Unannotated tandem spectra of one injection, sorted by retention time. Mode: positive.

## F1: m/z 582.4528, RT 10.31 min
57.073 4
81.074 5
109.101 8
145.106 3
147.083 3
159.083 6
282.279 6
297.257 2
546.509 3
547.505 14
564.490 23
564.538 31
565.470 6
582.448 100

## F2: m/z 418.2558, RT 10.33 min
46.069 23
83.048 14
101.059 15
111.045 12
129.056 59
147.064 3
183.097 28
201.113 100
209.118 7
311.147 22
329.160 4
401.221 69
418.255 56

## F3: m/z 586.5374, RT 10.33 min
81.071 7
83.083 12
85.104 5
89.059 10
89.064 5
89.071 2
95.091 17
107.048 8
109.102 3
229.185 4
403.441 5
507.395 11
551.484 12
568.481 100
568.508 12
569.435 6

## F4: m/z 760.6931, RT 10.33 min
355.300 2
384.327 31
401.353 35
498.378 3
570.498 4
665.594 100
666.602 3
683.588 8
683.622 10
701.618 45
760.696 5

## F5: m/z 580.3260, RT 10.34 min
93.070 41
123.116 35
171.114 28
395.186 21
562.498 100
563.497 50

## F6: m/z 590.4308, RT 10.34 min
45.036 11
46.070 7
95.087 23
111.044 25
121.065 17
129.053 6
129.062 18
133.087 42
155.073 23
161.129 20
173.081 58
177.052 7
177.107 14
201.111 52
227.134 31
373.177 20
411.357 21
572.500 37
573.260 37
573.283 93
573.305 75
573.402 100

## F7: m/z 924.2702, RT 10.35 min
73.047 2
121.067 3
147.070 4
207.029 3
221.084 5
223.062 6
267.001 10
281.053 16
297.082 11
340.992 3
341.018 44
341.289 3
355.070 100
371.095 70
389.108 2
411.351 6
429.087 67
445.120 26
503.101 10
519.107 4
577.117 2
593.167 2
873.198 2
889.218 29
889.248 3
889.281 3
924.261 98

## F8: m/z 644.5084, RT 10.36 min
109.100 5
135.117 2
147.120 3
241.217 100
427.294 15
609.501 32
626.507 8
627.503 5
644.502 20

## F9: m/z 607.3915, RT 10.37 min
195.032 3
327.073 11
383.139 22
439.203 29
495.262 100
551.295 6
551.330 44
590.422 5
607.391 70

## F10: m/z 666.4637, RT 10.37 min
60.083 8
100.113 5
367.376 6
381.383 15
382.386 20
383.125 4
383.399 7
384.335 8
384.404 8
384.426 5
385.332 13
402.348 9
407.366 4
411.357 7
437.362 6
463.390 5
495.265 28
495.295 7
551.323 27
551.345 15
607.384 39
607.413 15
629.342 4
630.555 4
631.430 6
648.556 4
648.603 12
648.645 100

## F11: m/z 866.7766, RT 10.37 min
121.067 6
137.129 4
151.149 5
205.163 4
277.280 4
313.251 4
384.400 4
411.363 100
456.404 10
456.430 15
495.253 7
683.610 4
813.637 4
831.688 3

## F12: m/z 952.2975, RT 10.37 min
46.067 13
411.346 100
411.377 27
881.610 78
899.615 59

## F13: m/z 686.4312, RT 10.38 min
80.051 35
105.070 8
201.164 3
383.142 5
384.326 9
385.328 14
386.338 43
387.346 23
401.352 6
402.352 12
403.364 14
404.369 16
431.099 2
439.199 6
495.265 17
551.336 10
607.367 4
607.390 9
623.482 3
651.561 2
668.615 100
669.562 3
669.627 19
686.426 20

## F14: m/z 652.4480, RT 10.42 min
80.052 3
169.160 5
183.135 5
183.146 3
251.243 8
279.230 8
337.280 7
339.278 6
339.296 15
353.269 18
355.285 5
373.189 2
439.208 21
495.261 17
495.298 4
515.460 4
551.307 3
551.325 17
566.468 3
567.481 11
592.445 6
607.394 50
617.331 6
617.519 100
634.644 5
635.508 3
635.540 6
652.452 22

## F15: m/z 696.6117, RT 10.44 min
121.099 2
264.277 3
282.284 5
300.286 7
351.327 6
353.349 3
420.344 6
507.466 8
507.483 3
507.513 5
524.490 3
619.600 2
619.636 4
630.593 3
660.570 9
660.596 31
660.641 6
678.602 100
679.491 3
696.605 54

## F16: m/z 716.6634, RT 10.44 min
105.068 3
298.279 2
355.299 6
358.318 2
384.330 23
384.354 2
385.331 3
386.340 45
387.340 2
401.352 17
403.365 14
518.483 3
536.494 9
554.511 9
639.581 7
657.600 2
663.584 4
667.612 100
680.620 12
681.599 4
685.617 21
698.613 6
698.644 3
699.588 6

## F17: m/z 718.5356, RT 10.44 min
355.300 4
367.299 3
384.325 39
401.351 33
665.595 100
669.619 2
683.608 20
701.616 39
718.532 5

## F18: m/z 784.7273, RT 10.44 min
100.113 8
184.072 2
355.300 10
367.299 4
384.323 38
386.338 22
401.355 21
403.368 20
665.575 9
667.612 100
667.665 5
685.618 58
749.651 3
784.719 23

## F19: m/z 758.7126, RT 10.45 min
74.098 32
105.069 4
131.083 1
137.062 2
197.136 2
215.175 2
275.269 1
294.292 1
384.317 36
385.317 7
386.342 61
401.363 6
403.378 16
411.361 18
587.458 4
667.623 43
668.622 4
685.620 29
723.597 4
758.713 100

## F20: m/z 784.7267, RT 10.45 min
100.113 8
355.301 3
384.319 16
386.340 22
401.350 12
403.365 15
667.569 5
667.613 100
685.625 40
686.630 3
749.570 2

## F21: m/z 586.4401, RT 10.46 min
306.125 8
362.186 15
418.247 30
474.309 100
530.371 68
586.437 60

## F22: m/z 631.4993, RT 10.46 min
306.135 3
362.189 9
418.245 20
418.280 4
474.309 67
530.370 59
586.437 100
587.440 5
631.490 10

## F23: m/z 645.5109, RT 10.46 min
362.186 2
418.248 12
418.273 6
474.316 75
530.376 58
586.441 100
645.512 14

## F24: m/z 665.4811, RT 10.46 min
100.113 6
364.358 5
366.372 5
381.387 16
383.401 23
418.253 2
474.315 14
530.378 10
586.440 26
647.645 100

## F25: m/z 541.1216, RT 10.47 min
73.048 2
147.064 7
148.068 2
149.064 3
207.035 2
221.088 1
248.991 2
265.020 5
268.018 2
281.052 13
282.050 3
283.053 6
284.050 12
285.048 7
286.047 4
324.983 1
326.965 5
329.965 2
331.961 1
344.021 2
418.036 2
419.045 2
420.028 3
508.105 8
508.128 1
524.125 2
524.161 1
541.121 100

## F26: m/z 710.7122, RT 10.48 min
100.113 4
364.359 3
366.377 5
381.387 11
383.397 16
647.643 100
648.650 5
665.656 55

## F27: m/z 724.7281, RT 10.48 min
100.112 3
364.360 3
366.368 6
381.380 17
383.400 14
647.644 100
665.600 2
665.653 61
666.666 4

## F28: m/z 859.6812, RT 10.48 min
116.966 3
195.035 20
273.170 2
364.349 2
366.369 5
381.384 23
381.400 8
383.398 19
647.638 100
647.684 14
648.661 6
665.645 78
665.677 18
707.583 2
724.557 8
724.589 35
724.615 25
841.577 4
842.644 5
859.669 7

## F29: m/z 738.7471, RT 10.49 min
74.098 8
364.362 3
381.381 19
383.390 5
383.402 6
647.647 100
648.644 3
665.655 78
721.555 4
736.508 3
736.527 10
736.558 10
738.751 12

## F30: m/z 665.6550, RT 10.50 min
100.112 7
364.355 6
366.370 8
381.381 24
383.397 24
647.638 100
648.619 2
648.649 17
665.649 24

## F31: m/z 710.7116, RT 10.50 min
100.113 4
364.355 4
366.372 4
381.386 17
383.399 16
647.644 100
648.641 3
665.654 64
688.642 20

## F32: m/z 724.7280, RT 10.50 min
100.113 4
364.359 5
366.374 6
381.383 17
383.397 16
647.641 100
665.652 72

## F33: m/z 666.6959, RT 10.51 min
100.113 6
364.357 2
365.360 4
366.371 3
367.377 4
381.383 11
382.387 16
383.399 11
384.402 16
648.644 100
649.643 4

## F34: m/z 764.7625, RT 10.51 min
100.114 5
364.359 5
366.372 5
381.386 19
382.389 6
383.399 19
384.403 7
647.641 100
648.623 4
648.651 7
648.696 2
665.660 75
666.659 2
707.592 6
729.591 2

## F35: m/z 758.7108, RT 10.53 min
74.098 28
281.046 2
384.325 13
386.341 11
393.343 2
395.370 3
401.353 10
402.347 1
403.366 5
411.364 6
414.379 6
431.412 1
641.599 2
663.552 1
665.581 4
667.613 56
685.576 3
685.633 21
695.634 1
695.663 2
699.599 2
701.617 2
723.498 5
723.578 1
723.607 2
740.613 3
741.613 5
758.707 100

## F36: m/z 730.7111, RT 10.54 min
105.071 2
355.299 3
384.325 23
386.341 35
401.353 15
403.368 18
667.614 100
668.632 3
685.624 34

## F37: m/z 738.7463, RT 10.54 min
74.099 7
355.296 3
364.354 3
366.362 5
381.378 11
383.404 8
384.332 3
386.343 24
403.380 7
549.473 4
629.598 2
647.642 100
665.655 74
665.706 2
666.644 4
666.673 6
667.573 2
667.617 3
720.638 2
721.571 2
738.752 8

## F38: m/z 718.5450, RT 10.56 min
355.301 4
367.302 2
384.326 40
401.353 33
665.595 100
683.604 22
701.617 49
718.544 5

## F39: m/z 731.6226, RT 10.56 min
355.299 3
384.325 17
385.309 3
385.331 7
386.342 14
387.345 19
401.350 13
402.355 11
403.370 7
404.370 9
665.598 4
667.609 7
668.614 100
685.602 2
685.632 3
686.622 27
686.654 7
686.683 2
695.637 3
696.635 4
731.631 3

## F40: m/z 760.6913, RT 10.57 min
355.298 3
367.300 2
384.326 35
386.337 3
386.362 2
401.352 33
401.383 2
665.593 100
666.615 3
667.612 5
683.601 15
683.622 5
701.573 3
701.619 48
725.594 4
760.681 16

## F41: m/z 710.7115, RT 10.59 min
100.113 5
263.239 2
364.358 3
381.382 13
383.394 6
383.411 8
454.364 3
472.364 7
474.386 5
647.646 100
648.635 5
665.607 2
665.651 44
665.672 22
674.650 8
692.585 6
692.618 6

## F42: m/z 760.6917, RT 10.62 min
131.084 3
337.297 2
355.300 7
367.295 4
384.326 41
395.361 4
401.352 32
665.595 100
666.614 3
683.603 15
701.617 49

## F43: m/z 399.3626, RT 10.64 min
79.056 4
81.070 7
83.049 3
95.085 4
97.064 49
105.071 2
107.084 4
109.063 63
121.101 3
123.079 8
133.100 2
135.114 2
145.100 3
147.114 3
149.131 3
159.116 4
161.130 3
163.110 3
173.127 4
185.128 3
213.161 3
215.174 3
227.176 4
241.192 5
255.212 4
325.287 3
381.347 17
399.358 100

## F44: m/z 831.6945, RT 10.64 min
355.086 8
411.344 7
411.369 18
421.347 75
433.347 100
666.593 6
681.641 9
831.700 44

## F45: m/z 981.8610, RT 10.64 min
382.302 7
382.318 3
384.332 12
399.330 13
399.363 4
401.351 20
401.366 4
663.519 3
663.579 100
665.602 16
681.578 13
683.611 5
945.844 8
963.852 45

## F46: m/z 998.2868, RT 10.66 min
131.087 3
221.087 5
223.066 10
229.195 3
267.004 12
281.051 26
341.015 31
355.070 80
355.305 7
367.308 4
371.099 63
384.326 39
386.328 5
401.355 12
415.047 5
429.090 58
445.119 46
446.117 3
503.107 25
519.136 8
663.570 6
663.599 6
665.605 11
963.232 14
963.268 9
963.808 8
981.865 19
998.281 100

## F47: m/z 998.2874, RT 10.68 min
147.065 2
207.031 3
221.084 3
223.063 3
266.998 6
281.051 20
295.104 2
297.081 2
341.018 22
355.069 59
371.100 51
401.353 2
415.033 4
429.086 45
445.117 30
503.104 17
519.136 4
519.162 1
663.577 11
665.600 2
681.585 1
725.168 1
963.234 11
963.263 5
963.299 1
963.847 2
981.850 15
998.286 100

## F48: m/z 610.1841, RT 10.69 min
69.075 4
73.049 23
81.080 3
83.085 2
121.103 4
123.112 4
147.064 7
147.069 3
149.136 8
221.084 37
266.998 28
281.048 32
284.258 9
311.260 17
355.070 100
356.063 10
371.105 2
400.986 16
415.038 33
574.494 12
592.528 66
593.465 13
610.179 65

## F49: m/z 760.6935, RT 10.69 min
131.087 2
184.070 2
355.295 2
384.327 25
395.366 6
401.353 26
665.598 100
666.621 2
683.607 24
683.669 3
701.616 60
701.658 3
756.568 7
760.689 12

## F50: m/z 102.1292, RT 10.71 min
41.041 70
41.049 9
42.036 60
43.020 68
43.059 32
44.052 36
44.059 7
46.070 3
54.012 11
57.890 4
58.067 100
72.085 6
74.098 31
102.126 86

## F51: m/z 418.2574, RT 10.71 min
46.068 28
55.056 6
101.060 22
109.102 4
111.044 37
119.047 2
119.084 4
129.055 42
147.061 7
183.099 32
191.108 22
201.113 100
209.123 6
311.145 4
329.162 14
401.214 54
418.259 16

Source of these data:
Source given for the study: unidentified soil organisms
Acquired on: TripleTOF 5600
Material: soil
Method: positive mode, TripleTOF 5600
Study: Nitrogen deposition soil samples
MassIVE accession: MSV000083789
